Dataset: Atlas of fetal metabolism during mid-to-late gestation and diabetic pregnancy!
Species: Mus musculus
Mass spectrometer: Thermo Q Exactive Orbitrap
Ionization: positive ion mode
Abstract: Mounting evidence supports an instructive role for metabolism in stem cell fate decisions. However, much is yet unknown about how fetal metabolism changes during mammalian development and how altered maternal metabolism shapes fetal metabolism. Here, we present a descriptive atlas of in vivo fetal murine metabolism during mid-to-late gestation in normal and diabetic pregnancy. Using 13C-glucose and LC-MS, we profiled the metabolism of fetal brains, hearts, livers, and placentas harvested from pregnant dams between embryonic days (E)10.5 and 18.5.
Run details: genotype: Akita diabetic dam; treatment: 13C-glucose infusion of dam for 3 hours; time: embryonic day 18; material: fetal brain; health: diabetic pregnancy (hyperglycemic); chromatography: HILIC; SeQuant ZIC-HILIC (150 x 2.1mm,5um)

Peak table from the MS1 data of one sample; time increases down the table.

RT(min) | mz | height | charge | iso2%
9.70 | 267.0562 | 4.4e4 | - | -
9.70 | 313.1746 | 4.2e4 | - | -
9.70 | 462.1929 | 3.7e4 | - | -
9.70 | 551.9513 | 3.1e4 | - | -
9.70 | 503.1022 | 3.0e4 | - | -
9.70 | 744.0805 | 2.9e4 | - | -
9.70 | 543.0469 | 2.6e4 | - | -
9.70 | 249.0460 | 2.3e4 | - | -
9.70 | 484.2752 | 2.2e4 | - | -
9.70 | 231.0357 | 2.2e4 | - | -
9.70 | 145.0969 | 2.0e4 | - | -
9.70 | 100.1123 | 1.4e4 | - | -
9.70 | 78.8809 | 1.2e4 | - | -
9.75 | 212.1295 | 1.7e5 | - | -
9.75 | 212.0157 | 1.2e5 | - | -
9.75 | 710.5054 | 8.9e4 | - | -
9.75 | 277.1022 | 7.4e4 | - | -
9.75 | 290.1449 | 7.3e4 | - | -
9.75 | 212.0766 | 4.5e4 | - | -
9.75 | 265.0554 | 4.3e4 | - | -
9.75 | 386.2308 | 4.2e4 | - | -
9.75 | 221.1488 | 3.2e4 | - | -
9.75 | 320.1080 | 3.0e4 | - | -
9.75 | 993.7038 | 2.5e4 | - | -
9.75 | 305.0003 | 1.9e4 | - | -
9.75 | 360.1488 | 1.7e4 | - | -
9.75 | 174.1274 | 1.2e4 | - | -
9.80 | 212.1260 | 1.3e5 | - | -
9.80 | 70.1290 | 7.1e4 | - | -
9.80 | 305.0348 | 6.2e4 | - | -
9.80 | 304.1604 | 4.1e4 | - | -
9.80 | 175.0827 | 2.6e4 | - | -
9.80 | 175.1686 | 2.2e4 | - | -
9.80 | 993.9049 | 2.0e4 | - | -
9.86 | 305.2366 | 1.4e5 | - | -
9.86 | 305.1542 | 1.2e5 | - | -
9.86 | 263.0866 | 1.2e5 | - | -
9.86 | 276.1547 | 9.0e4 | - | -
9.86 | 304.9507 | 8.1e4 | - | -
9.86 | 587.1083 | 7.0e4 | - | -
9.86 | 565.1264 | 6.8e4 | - | -
9.86 | 812.0918 | 6.3e4 | - | -
9.86 | 710.6487 | 5.1e4 | - | -
9.86 | 834.0628 | 3.9e4 | - | -
9.86 | 710.7923 | 3.3e4 | - | -
9.86 | 175.2052 | 2.6e4 | - | -
9.86 | 452.1498 | 2.4e4 | - | -
9.86 | 176.1410 | 2.1e4 | - | -
9.86 | 88.0377 | 1.7e4 | - | -
9.86 | 206.0549 | 1.7e4 | - | -
9.86 | 84.0812 | 1.2e4 | - | -
9.86 | 183.1014 | 1.2e4 | - | -
9.86 | 201.1120 | 1.2e4 | - | -
9.86 | 330.2013 | 1.0e4 | - | -
9.91 | 516.1844 | 1.8e5 | 1 | -
9.91 | 350.1546 | 1.6e5 | 1 | -
9.91 | 322.1234 | 1.6e5 | - | -
9.91 | 488.1626 | 1.2e5 | 1 | -
9.91 | 256.1648 | 1.2e5 | 1 | -
9.91 | 212.1051 | 1.1e5 | - | -
9.91 | 424.1547 | 1.1e5 | 1 | -
9.91 | 88.0390 | 8.8e4 | - | -
9.91 | 612.1792 | 8.8e4 | 1 | -
9.91 | 158.0442 | 8.5e4 | - | -
9.91 | 446.1157 | 7.7e4 | - | -
9.91 | 547.1631 | 6.2e4 | - | -
9.91 | 70.2409 | 5.5e4 | - | -
9.91 | 828.4219 | 5.3e4 | - | -
9.91 | 269.0761 | 4.9e4 | - | -
9.91 | 394.1443 | 4.6e4 | - | -
9.91 | 76.2735 | 4.1e4 | - | -
9.91 | 241.0811 | 4.0e4 | - | -
9.91 | 146.9800 | 3.6e4 | - | -
9.91 | 363.1496 | 3.0e4 | - | -
9.91 | 451.1659 | 2.8e4 | - | -
9.91 | 245.0767 | 2.7e4 | - | -
9.91 | 828.7555 | 2.6e4 | - | -
9.91 | 327.0591 | 2.0e4 | - | -
9.91 | 378.1496 | 1.6e4 | - | -
9.91 | 326.9198 | 1.6e4 | - | -
9.91 | 217.0815 | 1.5e4 | - | -
9.91 | 460.1660 | 1.4e4 | - | -
9.91 | 217.1792 | 1.1e4 | - | -
9.96 | 404.0243 | 2.1e5 | - | -
9.96 | 192.0499 | 8.7e4 | - | -
9.96 | 349.0608 | 6.0e4 | - | -
9.96 | 186.9999 | 4.5e4 | - | -
9.96 | 383.2164 | 4.4e4 | - | -
9.96 | 447.0378 | 3.7e4 | - | -
9.96 | 204.0268 | 3.0e4 | - | -
9.96 | 426.0063 | 2.6e4 | - | -
9.96 | 368.0930 | 2.1e4 | - | -
9.96 | 569.1441 | 1.8e4 | - | -
9.96 | 305.0623 | 1.8e4 | - | -
10.02 | 228.1953 | 5.8e4 | - | -
10.02 | 290.0974 | 5.3e4 | - | -
10.02 | 249.0709 | 3.7e4 | - | -
10.02 | 342.2010 | 2.8e4 | - | -
10.02 | 223.0958 | 1.7e4 | - | -
10.02 | 93.0653 | 9.9e3 | - | -
10.07 | 291.0816 | 1.2e5 | - | -
10.07 | 74.0970 | 9.6e4 | - | -
10.07 | 554.1408 | 5.3e4 | - | -
10.07 | 617.1535 | 4.8e4 | - | -
10.07 | 276.1950 | 4.3e4 | - | -
10.07 | 313.0632 | 4.1e4 | - | -
10.07 | 917.2480 | 4.0e4 | - | -
10.12 | 308.0812 | 1.1e5 | 2 | -
10.12 | 212.0105 | 1.0e5 | - | -
10.12 | 238.0373 | 1.0e5 | - | -
10.12 | 147.1125 | 4.3e4 | - | -
10.12 | 613.1980 | 3.1e4 | - | -
10.12 | 380.1904 | 2.5e4 | - | -
10.12 | 274.1755 | 1.1e4 | - | -
10.12 | 180.0864 | 1.1e4 | - | -
10.18 | 250.0502 | 1.2e5 | - | -
10.18 | 309.1647 | 1.1e5 | 1 | -
10.18 | 669.0771 | 7.9e4 | 1 | 57
10.18 | 382.1994 | 6.0e4 | - | -
10.18 | 651.1104 | 5.4e4 | 1 | -
10.18 | 399.1434 | 4.9e4 | 1 | -
10.18 | 824.2440 | 2.4e4 | - | -
10.18 | 70.5706 | 2.3e4 | - | -
10.18 | 712.3608 | 1.5e4 | - | -
10.18 | 153.2877 | 1.3e4 | - | -
10.18 | 317.1533 | 1.2e4 | - | -
10.18 | 117.0659 | 1.1e4 | - | -
10.18 | 218.1382 | 7.9e3 | - | -
10.23 | 590.0877 | 7.7e4 | 1 | -
10.23 | 746.0959 | 7.4e4 | - | -
10.23 | 277.1022 | 7.2e4 | - | -
10.23 | 537.0973 | 4.8e4 | 2 | -
10.23 | 657.1225 | 4.4e4 | - | -
10.23 | 355.0178 | 4.2e4 | - | -
10.23 | 146.1649 | 2.7e4 | - | -
10.23 | 556.1369 | 2.2e4 | - | -
10.23 | 372.0445 | 1.9e4 | - | -
10.23 | 423.1819 | 1.6e4 | - | -
10.23 | 749.0787 | 1.2e4 | - | -
10.28 | 104.0786 | 1.5e5 | - | -
10.28 | 104.1180 | 8.8e4 | - | -
10.28 | 188.1152 | 8.3e4 | - | -
10.28 | 104.1030 | 7.6e4 | - | -
10.28 | 375.2226 | 6.2e4 | - | -
10.28 | 301.1514 | 4.8e4 | - | -
10.28 | 300.1910 | 4.4e4 | - | -
10.28 | 612.1255 | 3.4e4 | - | -
10.28 | 330.0720 | 2.8e4 | - | -
10.28 | 280.2627 | 1.6e4 | - | -
10.28 | 755.0900 | 1.1e4 | - | -
10.28 | 81.0452 | 8.2e3 | - | -
10.33 | 263.0866 | 2.0e5 | 1 | -
10.33 | 104.0968 | 1.1e5 | 1 | -
10.33 | 711.1245 | 1.1e5 | 1 | -
10.33 | 733.1062 | 4.7e4 | 1 | -
10.33 | 245.0763 | 3.7e4 | - | -
10.33 | 104.1129 | 2.9e4 | - | -
10.33 | 204.1470 | 2.4e4 | - | -
10.33 | 148.0965 | 2.1e4 | - | -
10.33 | 206.1518 | 1.7e4 | - | -
10.33 | 203.2256 | 1.6e4 | - | -
10.33 | 394.1882 | 7.7e3 | - | -
10.39 | 249.0711 | 4.1e4 | - | -
10.39 | 285.0685 | 1.6e4 | - | -
10.39 | 270.0575 | 1.3e4 | - | -
10.39 | 148.1137 | 8.0e3 | - | -
10.45 | 104.0957 | 1.3e5 | 1 | -
10.45 | 142.9383 | 8.7e4 | - | -
10.45 | 248.0758 | 8.3e4 | - | -
10.45 | 104.1119 | 3.8e4 | - | -
10.45 | 137.9831 | 2.8e4 | - | -
10.45 | 164.9202 | 2.2e4 | - | -
10.45 | 198.9429 | 2.1e4 | - | -
10.45 | 176.9612 | 2.0e4 | - | -
10.45 | 262.8872 | 1.9e4 | - | -
10.45 | 244.0230 | 1.6e4 | - | -
10.45 | 158.9123 | 1.4e4 | - | -
10.45 | 224.9782 | 1.2e4 | - | -
10.45 | 397.1014 | 1.2e4 | - | -
10.45 | 260.0007 | 1.1e4 | - | -
10.45 | 340.0268 | 1.0e4 | - | -
10.45 | 202.9968 | 9.6e3 | - | -
10.45 | 193.9878 | 8.0e3 | - | -
10.50 | 104.1191 | 1.3e5 | - | -
10.50 | 104.1365 | 6.8e4 | - | -
10.50 | 104.0921 | 3.9e4 | - | -
10.50 | 338.0294 | 2.2e4 | - | -
10.50 | 183.9649 | 1.1e4 | - | -
10.50 | 529.9849 | 9.1e3 | - | -
10.56 | 104.1005 | 3.1e4 | - | -
10.56 | 117.1023 | 2.7e4 | - | -
10.56 | 212.0747 | 2.2e4 | - | -
10.56 | 277.0313 | 9.7e3 | - | -
10.61 | 466.0123 | 7.7e4 | 1 | -
10.61 | 484.9743 | 6.8e4 | - | -
10.61 | 547.9703 | 6.5e4 | 1 | -
10.61 | 506.9584 | 4.7e4 | - | -
10.61 | 523.9704 | 4.1e4 | - | -
10.61 | 506.9425 | 2.0e4 | - | -
10.61 | 487.9945 | 1.9e4 | - | -
